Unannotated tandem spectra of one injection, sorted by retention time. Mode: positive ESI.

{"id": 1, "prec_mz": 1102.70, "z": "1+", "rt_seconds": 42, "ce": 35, "peaks": [[339.19, 7], [485.44, 17], [486.25, 16], [536.24, 6], [607.25, 7], [608.33, 7], [647.24, 20], [648.34, 22], [665.18, 83], [666.27, 100], [892.46, 8], [893.38, 8], [1044.23, 28], [1084.52, 37]]}

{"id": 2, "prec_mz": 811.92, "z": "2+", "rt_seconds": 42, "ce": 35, "peaks": [[666.21, 20], [666.94, 13], [680.20, 64], [680.95, 30], [722.81, 15], [723.50, 9], [736.78, 100], [737.48, 42], [788.54, 21], [1066.38, 9], [1164.49, 11], [1165.47, 25], [1166.42, 10], [1222.51, 13]]}

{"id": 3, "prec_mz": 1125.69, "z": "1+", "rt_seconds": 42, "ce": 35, "peaks": [[865.40, 3], [900.40, 2], [950.54, 3], [995.53, 3], [996.54, 9], [1038.56, 2], [1039.65, 6], [1065.57, 3], [1066.66, 40], [1067.58, 100], [1068.62, 5], [1097.70, 2], [1106.76, 8], [1107.60, 27]]}

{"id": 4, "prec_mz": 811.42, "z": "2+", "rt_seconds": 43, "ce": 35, "peaks": [[666.12, 23], [679.84, 37], [680.53, 45], [722.63, 20], [728.07, 6], [736.59, 100], [737.40, 14], [788.11, 15], [793.13, 8], [1065.36, 9], [1164.52, 20], [1165.48, 14], [1221.51, 12], [1222.50, 8]]}

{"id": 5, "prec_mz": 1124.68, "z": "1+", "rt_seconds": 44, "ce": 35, "peaks": [[863.39, 3], [864.43, 4], [949.71, 2], [994.48, 7], [995.53, 8], [1037.56, 4], [1038.53, 5], [1065.57, 76], [1066.54, 100], [1067.42, 6], [1095.55, 2], [1096.53, 4], [1105.52, 19], [1106.56, 25]]}

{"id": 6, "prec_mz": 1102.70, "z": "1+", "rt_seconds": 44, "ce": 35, "peaks": [[339.07, 9], [485.26, 20], [486.25, 20], [504.34, 8], [608.28, 8], [647.20, 20], [648.34, 25], [665.24, 85], [666.27, 100], [893.34, 9], [989.41, 7], [1043.72, 7], [1044.49, 32], [1084.43, 45]]}

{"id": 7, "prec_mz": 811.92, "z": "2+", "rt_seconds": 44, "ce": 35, "peaks": [[666.23, 28], [667.03, 14], [680.15, 73], [680.95, 39], [723.09, 30], [736.74, 100], [737.55, 71], [788.57, 24], [794.00, 13], [1066.43, 10], [1164.51, 13], [1165.50, 27], [1166.46, 15], [1222.51, 15]]}

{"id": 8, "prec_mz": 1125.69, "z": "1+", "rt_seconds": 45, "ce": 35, "peaks": [[864.28, 3], [865.47, 3], [995.78, 4], [996.56, 6], [1038.61, 3], [1039.54, 6], [1063.54, 2], [1065.58, 4], [1066.58, 37], [1067.58, 100], [1068.61, 7], [1097.54, 4], [1106.78, 9], [1107.65, 29]]}

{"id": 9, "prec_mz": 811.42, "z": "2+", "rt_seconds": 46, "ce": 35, "peaks": [[666.15, 21], [680.17, 59], [680.99, 16], [722.78, 19], [736.66, 100], [737.45, 21], [788.17, 13], [1065.30, 7], [1066.48, 9], [1164.53, 15], [1165.50, 22], [1166.54, 6], [1221.41, 6], [1222.50, 13]]}

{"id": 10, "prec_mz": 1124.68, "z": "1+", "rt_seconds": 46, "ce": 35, "peaks": [[863.39, 4], [864.49, 4], [899.57, 3], [994.54, 6], [995.57, 9], [1037.59, 3], [1038.54, 7], [1062.75, 2], [1065.54, 63], [1066.53, 100], [1067.56, 8], [1096.60, 3], [1105.58, 16], [1106.58, 31]]}

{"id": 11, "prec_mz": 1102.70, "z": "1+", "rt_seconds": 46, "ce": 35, "peaks": [[339.24, 7], [485.39, 20], [486.26, 16], [487.21, 6], [607.32, 9], [647.24, 18], [648.28, 23], [665.21, 80], [666.19, 100], [891.70, 6], [892.56, 6], [1044.34, 33], [1083.61, 7], [1084.47, 33]]}

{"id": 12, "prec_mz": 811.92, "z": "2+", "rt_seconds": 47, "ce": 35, "peaks": [[666.28, 26], [666.92, 11], [680.26, 77], [680.99, 34], [723.04, 26], [736.77, 100], [737.43, 56], [788.53, 23], [793.65, 12], [1066.45, 12], [1164.41, 11], [1165.46, 26], [1166.46, 12], [1222.54, 14]]}

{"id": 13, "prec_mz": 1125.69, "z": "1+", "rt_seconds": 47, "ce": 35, "peaks": [[864.44, 2], [865.38, 3], [995.70, 2], [996.53, 6], [1039.61, 6], [1063.67, 2], [1066.62, 23], [1067.56, 100], [1068.54, 6], [1097.58, 4], [1107.57, 30]]}

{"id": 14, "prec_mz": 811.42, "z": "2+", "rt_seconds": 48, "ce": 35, "peaks": [[666.05, 21], [680.07, 75], [680.93, 11], [722.31, 10], [723.01, 19], [736.58, 100], [737.45, 19], [788.46, 10], [793.07, 10], [1065.42, 9], [1164.40, 20], [1165.47, 15], [1221.46, 10], [1222.41, 11]]}

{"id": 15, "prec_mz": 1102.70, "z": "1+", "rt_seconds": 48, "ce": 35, "peaks": [[339.04, 8], [485.27, 16], [486.27, 18], [607.13, 12], [647.24, 22], [648.27, 21], [665.21, 67], [666.32, 100], [891.99, 10], [893.30, 8], [1043.62, 11], [1044.50, 20], [1083.63, 10], [1084.58, 36]]}

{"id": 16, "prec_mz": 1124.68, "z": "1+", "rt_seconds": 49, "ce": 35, "peaks": [[863.51, 3], [864.49, 3], [949.57, 2], [994.52, 6], [995.59, 8], [1037.56, 3], [1038.54, 5], [1065.57, 58], [1066.55, 100], [1067.63, 6], [1095.56, 2], [1096.59, 2], [1105.63, 13], [1106.58, 26]]}

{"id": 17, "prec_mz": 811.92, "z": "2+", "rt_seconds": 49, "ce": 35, "peaks": [[666.52, 23], [680.36, 82], [681.35, 8], [723.04, 21], [728.12, 7], [736.78, 100], [737.50, 35], [788.49, 20], [794.03, 10], [1066.45, 11], [1164.48, 10], [1165.51, 21], [1166.50, 10], [1222.49, 13]]}

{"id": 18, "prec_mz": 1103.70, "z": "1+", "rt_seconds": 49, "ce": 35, "peaks": [[339.18, 9], [486.24, 15], [487.17, 20], [608.76, 9], [647.53, 12], [648.40, 20], [649.40, 9], [665.58, 64], [666.34, 100], [667.24, 72], [893.56, 15], [990.53, 10], [1045.15, 49], [1085.56, 48]]}

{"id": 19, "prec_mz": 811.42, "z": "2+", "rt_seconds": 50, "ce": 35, "peaks": [[665.70, 8], [666.47, 24], [680.05, 58], [680.83, 12], [723.09, 15], [736.68, 100], [737.58, 23], [788.18, 12], [793.58, 8], [1065.42, 9], [1066.33, 8], [1164.42, 15], [1165.44, 20], [1222.42, 10]]}

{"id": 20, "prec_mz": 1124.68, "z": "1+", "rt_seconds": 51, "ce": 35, "peaks": [[863.50, 4], [864.50, 3], [949.56, 2], [994.56, 8], [995.58, 8], [1037.62, 5], [1038.58, 6], [1065.60, 100], [1066.57, 95], [1067.64, 4], [1095.60, 3], [1096.61, 3], [1105.57, 23], [1106.61, 25]]}

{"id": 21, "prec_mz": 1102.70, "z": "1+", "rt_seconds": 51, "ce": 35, "peaks": [[339.23, 7], [485.29, 11], [486.22, 23], [607.30, 12], [608.27, 15], [647.16, 26], [648.34, 34], [665.17, 78], [666.31, 100], [892.46, 9], [893.30, 9], [1044.42, 26], [1083.48, 6], [1084.52, 34]]}

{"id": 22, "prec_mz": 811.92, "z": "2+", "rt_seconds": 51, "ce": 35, "peaks": [[666.17, 19], [666.95, 11], [680.21, 58], [680.95, 30], [722.76, 14], [736.44, 21], [737.06, 100], [737.95, 10], [788.98, 9], [1066.43, 10], [1164.57, 11], [1165.49, 19], [1166.40, 9], [1222.50, 10]]}

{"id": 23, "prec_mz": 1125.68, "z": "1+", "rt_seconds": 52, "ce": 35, "peaks": [[864.44, 3], [950.65, 2], [995.64, 6], [996.52, 6], [1038.58, 2], [1039.59, 6], [1063.68, 3], [1065.93, 6], [1066.58, 41], [1067.54, 100], [1068.59, 5], [1097.63, 2], [1106.66, 12], [1107.60, 22]]}

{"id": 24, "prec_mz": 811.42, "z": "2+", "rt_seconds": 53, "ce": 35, "peaks": [[666.11, 24], [680.04, 73], [680.89, 9], [722.38, 11], [723.10, 11], [736.54, 100], [737.37, 17], [788.08, 14], [1065.37, 10], [1066.41, 6], [1164.45, 21], [1165.46, 13], [1221.51, 10], [1222.48, 8]]}

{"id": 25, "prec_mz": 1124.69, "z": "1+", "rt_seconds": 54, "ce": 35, "peaks": [[863.41, 5], [864.44, 3], [948.56, 3], [994.49, 9], [995.54, 9], [1037.59, 5], [1038.59, 6], [1065.53, 100], [1066.57, 96], [1067.51, 4], [1095.52, 3], [1096.51, 4], [1105.57, 25], [1106.55, 26]]}

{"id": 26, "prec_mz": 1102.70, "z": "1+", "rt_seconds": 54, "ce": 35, "peaks": [[339.17, 6], [485.29, 12], [486.19, 16], [487.12, 6], [607.11, 8], [608.31, 8], [647.22, 21], [648.23, 26], [665.20, 63], [666.34, 100], [892.43, 8], [1043.90, 10], [1044.51, 15], [1084.67, 24]]}

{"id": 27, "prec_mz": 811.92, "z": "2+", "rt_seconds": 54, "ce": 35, "peaks": [[666.25, 16], [680.20, 45], [680.96, 26], [722.70, 11], [723.50, 7], [736.93, 100], [737.92, 9], [788.30, 9], [788.99, 10], [1066.42, 8], [1164.59, 10], [1165.43, 16], [1166.45, 9], [1222.54, 8]]}

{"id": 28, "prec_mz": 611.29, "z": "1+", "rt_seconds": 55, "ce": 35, "peaks": [[195.09, 17], [196.06, 8], [366.22, 12], [369.21, 8], [397.27, 40], [398.22, 79], [399.19, 16], [436.18, 6], [437.14, 11], [448.14, 43], [449.14, 100], [450.15, 18], [578.20, 28], [579.21, 9]]}

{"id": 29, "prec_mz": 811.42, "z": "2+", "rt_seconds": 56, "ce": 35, "peaks": [[666.11, 24], [680.06, 69], [680.97, 12], [722.41, 9], [723.09, 12], [736.57, 100], [737.40, 16], [787.89, 9], [788.57, 10], [1065.42, 10], [1164.47, 22], [1165.47, 15], [1221.44, 12], [1222.43, 9]]}

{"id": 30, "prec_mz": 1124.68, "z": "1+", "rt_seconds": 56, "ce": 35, "peaks": [[864.59, 3], [994.56, 2], [995.58, 7], [1038.53, 6], [1065.71, 19], [1066.61, 100], [1067.65, 8], [1096.63, 3], [1105.63, 3], [1106.60, 24], [1107.62, 3]]}

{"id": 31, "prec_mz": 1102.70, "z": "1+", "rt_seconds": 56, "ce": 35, "peaks": [[339.22, 7], [485.33, 15], [486.25, 26], [505.16, 7], [607.31, 9], [608.28, 9], [647.26, 25], [648.33, 34], [665.26, 85], [666.28, 100], [892.22, 11], [1043.71, 7], [1044.35, 29], [1084.42, 41]]}

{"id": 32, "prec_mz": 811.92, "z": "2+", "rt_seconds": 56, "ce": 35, "peaks": [[666.26, 19], [667.01, 10], [679.76, 12], [680.38, 50], [681.00, 26], [722.81, 18], [736.44, 21], [737.05, 100], [788.29, 11], [1066.36, 10], [1164.56, 12], [1165.48, 21], [1166.44, 9], [1222.50, 11]]}

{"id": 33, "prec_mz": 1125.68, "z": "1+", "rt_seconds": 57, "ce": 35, "peaks": [[864.44, 3], [865.40, 3], [995.51, 5], [996.59, 8], [1038.74, 3], [1039.63, 6], [1065.77, 7], [1066.58, 50], [1067.54, 100], [1068.54, 8], [1097.56, 4], [1106.59, 11], [1107.61, 31], [1108.60, 2]]}

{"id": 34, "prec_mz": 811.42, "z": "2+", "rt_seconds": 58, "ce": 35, "peaks": [[666.09, 24], [680.05, 67], [680.97, 12], [722.64, 16], [736.55, 100], [737.42, 15], [788.12, 17], [793.18, 7], [1065.39, 9], [1066.43, 6], [1164.45, 20], [1165.51, 15], [1221.46, 11], [1222.43, 8]]}

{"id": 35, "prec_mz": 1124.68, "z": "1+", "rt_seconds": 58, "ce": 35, "peaks": [[863.37, 2], [864.45, 3], [994.53, 5], [995.57, 8], [1037.59, 2], [1038.56, 5], [1062.68, 3], [1065.57, 49], [1066.56, 100], [1067.51, 7], [1095.70, 2], [1096.61, 3], [1105.55, 11], [1106.59, 26]]}

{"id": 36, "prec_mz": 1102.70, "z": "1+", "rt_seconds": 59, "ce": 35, "peaks": [[339.22, 13], [485.27, 24], [486.15, 23], [487.16, 9], [608.24, 13], [647.36, 19], [648.38, 33], [665.24, 100], [666.33, 99], [892.27, 11], [893.41, 15], [1044.41, 26], [1083.77, 13], [1084.62, 41]]}

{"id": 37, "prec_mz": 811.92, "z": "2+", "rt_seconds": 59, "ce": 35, "peaks": [[666.25, 14], [666.98, 10], [679.71, 11], [680.52, 60], [722.78, 9], [723.46, 10], [736.96, 100], [737.85, 12], [788.20, 8], [788.95, 12], [793.69, 9], [1165.43, 17], [1166.38, 11], [1222.56, 9]]}

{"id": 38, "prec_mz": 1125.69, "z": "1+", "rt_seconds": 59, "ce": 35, "peaks": [[865.37, 2], [996.53, 7], [1039.54, 6], [1065.91, 2], [1067.47, 100], [1068.61, 6], [1097.70, 3], [1106.91, 2], [1107.60, 23]]}

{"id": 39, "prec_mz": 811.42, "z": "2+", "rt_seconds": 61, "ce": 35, "peaks": [[666.10, 31], [679.73, 50], [680.48, 73], [722.71, 31], [736.25, 79], [737.00, 100], [788.04, 23], [793.53, 11], [994.37, 10], [1065.39, 12], [1164.43, 28], [1165.47, 24], [1221.49, 17], [1222.51, 11]]}

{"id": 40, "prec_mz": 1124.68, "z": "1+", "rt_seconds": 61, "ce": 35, "peaks": [[863.56, 2], [864.54, 3], [949.53, 3], [994.56, 6], [995.55, 8], [1037.57, 3], [1038.54, 6], [1065.57, 62], [1066.57, 100], [1067.52, 6], [1095.64, 3], [1096.62, 3], [1105.58, 14], [1106.59, 28]]}

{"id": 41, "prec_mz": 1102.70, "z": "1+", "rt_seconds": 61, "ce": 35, "peaks": [[339.09, 12], [485.40, 20], [486.23, 23], [487.25, 9], [607.28, 13], [608.30, 8], [647.20, 19], [648.32, 31], [665.14, 69], [666.20, 100], [892.42, 10], [893.37, 11], [1044.33, 34], [1084.42, 52]]}

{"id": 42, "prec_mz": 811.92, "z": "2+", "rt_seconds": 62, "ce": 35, "peaks": [[666.22, 27], [667.01, 17], [680.21, 74], [680.97, 50], [722.75, 19], [723.59, 17], [736.74, 100], [737.44, 82], [788.32, 16], [788.99, 18], [1164.41, 14], [1165.49, 26], [1166.46, 16], [1222.51, 20]]}

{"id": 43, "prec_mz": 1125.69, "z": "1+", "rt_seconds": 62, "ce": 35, "peaks": [[865.48, 3], [995.70, 3], [996.56, 5], [1039.57, 7], [1066.50, 14], [1067.55, 100], [1068.59, 7], [1097.61, 4], [1107.59, 27], [1108.70, 2]]}

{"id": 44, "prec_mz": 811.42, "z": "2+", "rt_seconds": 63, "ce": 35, "peaks": [[666.05, 21], [680.06, 70], [680.94, 12], [722.63, 20], [727.71, 7], [736.59, 100], [737.41, 23], [788.46, 14], [793.51, 9], [1065.38, 8], [1164.48, 19], [1165.49, 15], [1221.47, 11], [1222.50, 9]]}

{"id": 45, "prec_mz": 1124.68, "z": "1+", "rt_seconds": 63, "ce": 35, "peaks": [[864.54, 3], [994.55, 2], [995.56, 8], [1037.65, 2], [1038.60, 6], [1062.67, 2], [1065.69, 29], [1066.61, 100], [1067.67, 6], [1096.57, 4], [1105.64, 4], [1106.62, 26]]}

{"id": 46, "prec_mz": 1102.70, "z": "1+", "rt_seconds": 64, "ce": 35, "peaks": [[485.30, 14], [486.28, 21], [487.24, 7], [607.20, 9], [608.19, 10], [647.27, 17], [648.25, 26], [665.26, 70], [666.28, 100], [892.37, 11], [893.42, 10], [971.55, 8], [1044.10, 22], [1084.58, 29]]}

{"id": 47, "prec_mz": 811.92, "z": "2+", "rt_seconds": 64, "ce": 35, "peaks": [[666.26, 23], [667.03, 10], [680.19, 65], [680.97, 33], [722.86, 18], [736.73, 100], [737.45, 48], [788.55, 23], [794.12, 10], [1066.46, 10], [1164.48, 11], [1165.52, 26], [1166.49, 10], [1222.52, 14]]}

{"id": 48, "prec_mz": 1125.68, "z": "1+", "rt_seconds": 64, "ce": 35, "peaks": [[865.46, 3], [995.51, 3], [996.57, 10], [1039.56, 6], [1063.62, 2], [1066.02, 8], [1066.79, 27], [1067.59, 100], [1068.56, 9], [1097.54, 3], [1106.67, 6], [1107.58, 29]]}

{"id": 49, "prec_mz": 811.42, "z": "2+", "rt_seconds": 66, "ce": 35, "peaks": [[666.08, 23], [666.92, 7], [680.07, 65], [680.88, 10], [722.58, 18], [736.58, 100], [737.38, 20], [787.80, 7], [788.57, 13], [1065.42, 9], [1164.46, 20], [1165.50, 15], [1221.47, 11], [1222.46, 8]]}

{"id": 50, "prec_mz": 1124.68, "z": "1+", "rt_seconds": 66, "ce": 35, "peaks": [[864.51, 3], [949.56, 3], [994.64, 4], [995.54, 7], [996.65, 2], [1038.55, 7], [1062.55, 2], [1065.67, 41], [1066.56, 100], [1067.65, 11], [1096.69, 3], [1105.62, 7], [1106.63, 27], [1107.65, 3]]}

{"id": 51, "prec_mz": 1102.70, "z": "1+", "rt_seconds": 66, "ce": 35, "peaks": [[485.22, 12], [486.20, 25], [487.24, 7], [607.40, 9], [608.37, 7], [647.27, 24], [648.32, 31], [664.64, 7], [665.25, 88], [666.34, 100], [893.28, 10], [1043.73, 9], [1044.51, 25], [1084.47, 38]]}

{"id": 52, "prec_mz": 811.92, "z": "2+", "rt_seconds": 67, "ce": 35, "peaks": [[666.59, 33], [680.17, 70], [680.99, 53], [722.71, 16], [723.40, 15], [736.71, 100], [737.45, 83], [788.56, 28], [794.19, 13], [1164.46, 10], [1165.49, 25], [1166.45, 17], [1222.50, 12], [1223.44, 12]]}

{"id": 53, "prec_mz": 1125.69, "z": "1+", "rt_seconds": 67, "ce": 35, "peaks": [[865.57, 3], [950.61, 3], [995.58, 4], [996.56, 9], [1038.51, 2], [1039.60, 7], [1063.45, 2], [1066.55, 40], [1067.58, 100], [1068.61, 7], [1097.75, 3], [1106.78, 8], [1107.65, 24], [1108.62, 2]]}

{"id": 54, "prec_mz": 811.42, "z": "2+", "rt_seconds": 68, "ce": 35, "peaks": [[666.09, 21], [679.73, 33], [680.48, 39], [722.31, 9], [723.04, 14], [736.56, 100], [737.45, 14], [788.13, 15], [793.09, 7], [1065.40, 9], [1164.47, 17], [1165.52, 15], [1221.49, 9], [1222.52, 9]]}

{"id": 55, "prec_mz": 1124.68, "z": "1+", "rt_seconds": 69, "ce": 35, "peaks": [[863.48, 4], [864.46, 3], [949.59, 3], [994.48, 6], [995.50, 10], [1037.66, 4], [1038.58, 6], [1065.51, 70], [1066.52, 100], [1067.50, 8], [1095.60, 2], [1096.61, 3], [1105.53, 18], [1106.56, 28]]}

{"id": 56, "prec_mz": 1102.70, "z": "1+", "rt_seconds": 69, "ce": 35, "peaks": [[339.24, 6], [485.25, 16], [486.31, 19], [607.26, 9], [608.33, 6], [647.36, 18], [648.24, 13], [665.22, 63], [666.24, 100], [892.00, 8], [1043.71, 10], [1044.35, 19], [1083.48, 7], [1084.53, 34]]}

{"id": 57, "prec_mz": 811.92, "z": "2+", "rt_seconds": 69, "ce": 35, "peaks": [[666.26, 26], [667.00, 15], [680.21, 73], [680.99, 43], [722.79, 20], [723.53, 14], [736.75, 100], [737.45, 65], [788.49, 23], [793.68, 12], [1164.57, 12], [1165.50, 23], [1166.48, 15], [1222.44, 15]]}

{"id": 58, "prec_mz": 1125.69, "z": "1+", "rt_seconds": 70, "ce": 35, "peaks": [[864.51, 3], [865.47, 4], [900.64, 2], [995.56, 4], [996.49, 8], [1038.48, 2], [1039.65, 8], [1066.00, 9], [1066.79, 62], [1067.59, 100], [1068.55, 5], [1106.69, 15], [1107.57, 30], [1108.66, 2]]}

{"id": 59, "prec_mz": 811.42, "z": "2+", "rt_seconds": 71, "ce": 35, "peaks": [[665.81, 16], [666.53, 22], [680.04, 94], [680.99, 17], [722.59, 25], [736.21, 64], [736.97, 100], [788.13, 24], [793.56, 10], [1065.38, 13], [1164.44, 27], [1165.43, 22], [1221.49, 14], [1222.50, 13]]}

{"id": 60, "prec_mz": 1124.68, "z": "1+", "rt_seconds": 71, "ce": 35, "peaks": [[864.42, 4], [949.55, 2], [994.57, 5], [995.58, 8], [1037.50, 3], [1038.55, 6], [1065.55, 45], [1066.53, 100], [1067.53, 5], [1096.53, 3], [1105.59, 10], [1106.56, 26]]}

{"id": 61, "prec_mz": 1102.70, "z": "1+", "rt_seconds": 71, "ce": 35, "peaks": [[339.21, 9], [485.43, 21], [486.31, 15], [607.32, 12], [608.32, 10], [632.32, 7], [647.20, 23], [648.34, 31], [665.28, 94], [666.33, 100], [892.41, 8], [893.21, 7], [1044.40, 32], [1084.50, 50]]}

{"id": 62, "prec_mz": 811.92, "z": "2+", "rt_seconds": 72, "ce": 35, "peaks": [[666.15, 16], [667.02, 16], [680.10, 40], [680.92, 71], [722.71, 16], [723.43, 24], [736.78, 85], [737.53, 100], [788.70, 18], [794.03, 12], [1164.47, 11], [1165.54, 17], [1166.43, 24], [1223.48, 14]]}

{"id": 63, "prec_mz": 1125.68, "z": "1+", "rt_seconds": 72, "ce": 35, "peaks": [[864.53, 2], [865.50, 3], [900.55, 2], [950.59, 2], [995.62, 2], [996.61, 7], [1039.64, 6], [1063.58, 3], [1066.71, 32], [1067.59, 100], [1068.56, 8], [1097.58, 6], [1106.91, 5], [1107.62, 25]]}

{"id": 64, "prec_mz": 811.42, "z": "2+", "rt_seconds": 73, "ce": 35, "peaks": [[666.18, 25], [667.01, 9], [680.11, 91], [680.94, 20], [722.68, 23], [736.68, 100], [737.31, 36], [788.14, 15], [788.75, 8], [794.01, 11], [1066.47, 9], [1164.45, 17], [1165.45, 26], [1222.44, 14]]}

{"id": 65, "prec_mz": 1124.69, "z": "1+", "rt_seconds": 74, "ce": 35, "peaks": [[863.42, 3], [864.46, 4], [898.41, 2], [994.56, 7], [995.53, 7], [1037.63, 4], [1038.58, 6], [1065.55, 74], [1066.54, 100], [1067.65, 5], [1095.52, 3], [1096.54, 4], [1105.53, 17], [1106.58, 24]]}

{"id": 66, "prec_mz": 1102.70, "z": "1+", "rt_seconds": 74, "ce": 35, "peaks": [[339.07, 8], [485.23, 16], [486.19, 12], [504.18, 8], [608.39, 12], [647.18, 21], [648.31, 28], [665.14, 86], [666.25, 100], [892.22, 7], [893.33, 7], [989.30, 8], [1044.42, 26], [1084.48, 44]]}

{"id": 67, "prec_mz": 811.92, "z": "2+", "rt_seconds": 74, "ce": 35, "peaks": [[666.24, 17], [667.03, 9], [680.19, 48], [681.01, 28], [722.82, 13], [723.48, 9], [736.95, 100], [737.92, 8], [788.22, 8], [788.93, 10], [793.62, 9], [1165.46, 17], [1166.48, 8], [1222.47, 10]]}

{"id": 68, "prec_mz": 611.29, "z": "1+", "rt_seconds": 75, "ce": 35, "peaks": [[195.09, 14], [196.10, 7], [236.14, 7], [366.28, 14], [369.15, 9], [397.22, 36], [398.22, 81], [399.23, 12], [437.17, 12], [448.18, 37], [449.19, 100], [450.26, 14], [578.18, 26], [579.22, 6]]}

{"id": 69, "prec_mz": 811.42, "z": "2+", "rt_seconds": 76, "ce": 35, "peaks": [[666.10, 23], [679.73, 27], [680.44, 58], [722.75, 19], [728.01, 8], [736.65, 100], [737.48, 20], [788.46, 16], [1065.44, 8], [1066.45, 7], [1164.46, 18], [1165.42, 18], [1221.56, 8], [1222.48, 13]]}

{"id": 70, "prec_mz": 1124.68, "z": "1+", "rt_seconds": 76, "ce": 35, "peaks": [[863.44, 4], [864.42, 3], [994.53, 6], [995.53, 8], [1037.51, 4], [1038.56, 7], [1062.76, 2], [1065.57, 80], [1066.58, 100], [1067.63, 5], [1095.56, 2], [1096.53, 3], [1105.59, 20], [1106.58, 26]]}

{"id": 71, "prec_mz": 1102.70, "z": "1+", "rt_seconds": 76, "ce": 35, "peaks": [[339.08, 7], [485.34, 14], [486.35, 9], [607.26, 7], [608.25, 10], [647.33, 16], [648.33, 20], [665.16, 55], [666.20, 100], [834.59, 6], [893.29, 6], [989.60, 5], [1044.36, 23], [1084.75, 25]]}

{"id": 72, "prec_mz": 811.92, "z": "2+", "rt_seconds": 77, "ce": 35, "peaks": [[666.16, 22], [666.92, 19], [680.14, 55], [680.90, 59], [723.02, 27], [728.02, 11], [736.72, 57], [737.46, 100], [788.59, 26], [793.62, 13], [1164.50, 12], [1165.45, 22], [1166.41, 18], [1223.57, 12]]}

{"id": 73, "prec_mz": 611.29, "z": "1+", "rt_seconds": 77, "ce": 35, "peaks": [[195.07, 16], [196.17, 7], [366.26, 13], [369.20, 10], [397.27, 43], [398.23, 79], [399.18, 15], [436.18, 7], [437.21, 11], [448.22, 41], [449.19, 100], [450.18, 20], [578.23, 27], [579.30, 9]]}

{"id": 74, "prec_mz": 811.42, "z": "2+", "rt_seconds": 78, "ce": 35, "peaks": [[666.09, 24], [680.07, 70], [681.00, 13], [722.32, 8], [723.06, 13], [736.57, 100], [737.42, 16], [788.09, 19], [793.10, 9], [1065.38, 9], [1164.44, 20], [1165.45, 15], [1221.49, 10], [1222.49, 9]]}

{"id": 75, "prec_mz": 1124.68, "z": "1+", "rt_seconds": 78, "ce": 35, "peaks": [[863.44, 4], [864.43, 4], [994.55, 7], [995.55, 8], [1037.57, 5], [1038.59, 6], [1065.57, 70], [1066.55, 100], [1067.55, 5], [1095.59, 2], [1096.54, 4], [1105.52, 16], [1106.56, 27]]}

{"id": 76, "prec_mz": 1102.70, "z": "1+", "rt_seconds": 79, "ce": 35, "peaks": [[339.13, 8], [485.23, 20], [486.20, 26], [607.28, 9], [608.35, 7], [647.26, 26], [648.25, 22], [665.20, 100], [666.22, 74], [971.35, 8], [1043.30, 9], [1044.44, 17], [1083.50, 17], [1084.60, 30]]}

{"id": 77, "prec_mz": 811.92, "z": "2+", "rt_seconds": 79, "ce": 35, "peaks": [[666.18, 22], [666.92, 9], [680.16, 61], [680.96, 27], [722.97, 21], [728.06, 9], [736.75, 100], [737.52, 37], [788.53, 18], [1066.44, 10], [1164.50, 8], [1165.49, 23], [1166.44, 9], [1222.44, 13]]}

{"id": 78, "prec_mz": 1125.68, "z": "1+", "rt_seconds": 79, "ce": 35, "peaks": [[864.53, 2], [865.59, 3], [995.60, 2], [996.55, 7], [1039.48, 7], [1066.71, 18], [1067.61, 100], [1068.59, 6], [1097.51, 4], [1107.51, 31]]}

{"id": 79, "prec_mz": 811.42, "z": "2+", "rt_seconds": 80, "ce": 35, "peaks": [[666.08, 24], [680.04, 70], [680.99, 13], [722.62, 19], [727.68, 8], [736.56, 100], [737.43, 16], [787.80, 9], [788.54, 11], [793.16, 8], [1065.38, 8], [1164.45, 20], [1165.44, 15], [1221.50, 8]]}

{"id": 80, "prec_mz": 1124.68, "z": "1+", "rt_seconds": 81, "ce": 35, "peaks": [[864.56, 3], [949.56, 2], [994.77, 4], [995.67, 7], [1038.62, 6], [1065.76, 31], [1066.56, 100], [1067.59, 9], [1096.53, 3], [1105.52, 5], [1106.56, 29], [1107.61, 3]]}

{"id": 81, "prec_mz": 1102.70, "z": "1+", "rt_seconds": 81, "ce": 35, "peaks": [[339.19, 7], [485.31, 13], [486.28, 22], [487.22, 7], [504.27, 7], [607.49, 10], [608.30, 11], [647.15, 21], [648.25, 27], [665.16, 87], [666.23, 100], [893.23, 9], [1044.39, 26], [1084.54, 28]]}

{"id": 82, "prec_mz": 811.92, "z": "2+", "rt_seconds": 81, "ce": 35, "peaks": [[666.25, 20], [680.25, 64], [681.03, 26], [722.78, 14], [736.45, 23], [737.06, 100], [788.33, 14], [789.01, 8], [793.65, 9], [1066.44, 9], [1164.46, 10], [1165.49, 25], [1166.48, 9], [1222.52, 13]]}

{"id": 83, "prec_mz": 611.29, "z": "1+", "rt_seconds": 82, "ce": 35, "peaks": [[195.12, 14], [196.19, 7], [366.21, 12], [369.16, 9], [397.22, 36], [398.20, 80], [399.29, 12], [436.14, 6], [437.15, 11], [448.13, 40], [449.15, 100], [450.14, 18], [578.24, 26], [579.24, 8]]}

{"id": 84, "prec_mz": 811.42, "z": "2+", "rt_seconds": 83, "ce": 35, "peaks": [[665.81, 17], [666.52, 25], [680.03, 96], [681.00, 16], [722.59, 22], [736.24, 61], [736.97, 100], [788.05, 24], [788.87, 10], [1065.35, 13], [1164.46, 26], [1165.50, 21], [1221.46, 12], [1222.50, 13]]}

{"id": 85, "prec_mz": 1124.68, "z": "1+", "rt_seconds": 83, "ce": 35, "peaks": [[863.50, 3], [864.48, 3], [898.42, 2], [994.54, 8], [995.47, 9], [1037.59, 6], [1038.60, 6], [1065.53, 81], [1066.53, 100], [1067.63, 6], [1095.58, 2], [1096.57, 4], [1105.58, 19], [1106.58, 27]]}

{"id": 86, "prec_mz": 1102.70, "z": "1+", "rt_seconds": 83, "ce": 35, "peaks": [[339.25, 7], [485.24, 13], [486.14, 15], [487.16, 5], [607.27, 6], [608.28, 11], [647.17, 22], [648.36, 23], [665.20, 53], [666.29, 100], [893.22, 9], [971.37, 11], [1044.31, 24], [1084.51, 33]]}

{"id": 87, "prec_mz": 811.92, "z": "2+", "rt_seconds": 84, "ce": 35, "peaks": [[666.28, 23], [680.21, 63], [680.95, 44], [722.69, 14], [736.69, 100], [737.43, 67], [788.26, 17], [789.00, 12], [793.50, 9], [1066.49, 9], [1164.42, 8], [1165.48, 24], [1166.54, 14], [1222.48, 14]]}

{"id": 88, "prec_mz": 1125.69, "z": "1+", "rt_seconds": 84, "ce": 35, "peaks": [[864.32, 4], [865.31, 2], [995.54, 4], [996.53, 8], [1038.65, 3], [1039.60, 7], [1065.59, 4], [1066.59, 46], [1067.58, 100], [1068.65, 7], [1097.73, 3], [1106.58, 10], [1107.56, 29], [1108.53, 2]]}

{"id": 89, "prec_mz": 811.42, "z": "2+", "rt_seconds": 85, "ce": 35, "peaks": [[665.78, 13], [666.51, 14], [680.06, 68], [680.93, 9], [722.35, 9], [723.05, 10], [736.58, 100], [737.40, 15], [787.78, 9], [788.54, 8], [1065.37, 9], [1164.43, 20], [1165.44, 14], [1221.48, 11]]}

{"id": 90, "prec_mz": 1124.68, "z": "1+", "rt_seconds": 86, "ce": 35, "peaks": [[864.42, 3], [994.44, 4], [995.49, 7], [1038.57, 6], [1062.62, 2], [1065.48, 30], [1066.48, 100], [1067.54, 7], [1096.57, 3], [1105.68, 9], [1106.56, 23]]}

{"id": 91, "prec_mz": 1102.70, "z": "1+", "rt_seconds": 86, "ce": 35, "peaks": [[485.27, 21], [486.21, 25], [607.28, 13], [608.32, 11], [647.23, 27], [648.33, 20], [665.23, 84], [666.24, 100], [892.35, 11], [893.32, 8], [1043.81, 10], [1044.45, 12], [1083.92, 10], [1084.57, 28]]}

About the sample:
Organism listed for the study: Spinacia oleracea
Instrument: LTQ-FT (Thermo Fisher Scientific)
This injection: tissue: leaf; cultivar: Nihon; treatment: UV cut film; organism: Spinacia oleracea
